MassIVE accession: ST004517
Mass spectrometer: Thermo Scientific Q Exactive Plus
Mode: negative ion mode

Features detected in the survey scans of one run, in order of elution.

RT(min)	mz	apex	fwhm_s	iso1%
8.16	475.220	2.9e5	11	26
8.17	295.155	7.5e5	3	18
8.17	259.155	1.3e5	7	16
8.17	358.151	1.2e5	3	19
8.17	429.195	1.1e5	3	-
8.18	373.093	3.6e5	3	20
8.20	870.514	1.1e5	6	-
8.20	793.431	9.8e4	8	40
8.21	241.108	1.7e5	4	15
8.21	496.212	1.1e5	3	23
8.21	313.166	1.3e5	4	18
8.23	209.080	4.6e5	4	9
8.23	125.097	2.7e5	3	11
8.23	259.182	1.6e5	5	16
8.23	383.183	1.1e5	7	22
8.23	287.022	1.0e5	4	-
8.24	823.478	7.6e5	3	42
8.24	457.209	1.1e5	8	-
8.25	482.287	2.9e5	6	-
8.25	220.098	2.4e5	4	14
8.25	341.161	1.1e5	4	18
8.26	144.046	2.2e5	4	-
8.26	365.208	1.5e5	3	20
8.26	916.550	1.5e5	3	45
8.26	173.082	8.2e5	4	9
8.26	303.135	1.7e5	5	18
8.26	455.251	1.1e5	3	24
8.27	335.162	4.0e5	3	24
8.27	307.167	2.7e5	4	19
8.28	461.185	8.2e5	3	24
8.28	255.124	4.1e5	4	16
8.28	230.089	9.7e4	3	31
8.29	337.177	5.7e5	3	19
8.29	280.131	2.2e5	3	15
8.29	224.012	1.2e5	4	-
8.30	913.539	2.5e5	6	45
8.30	529.338	2.5e5	6	31
8.30	505.208	1.4e5	4	27
8.31	112.986	9.3e5	18	-
8.31	231.160	2.1e5	3	13
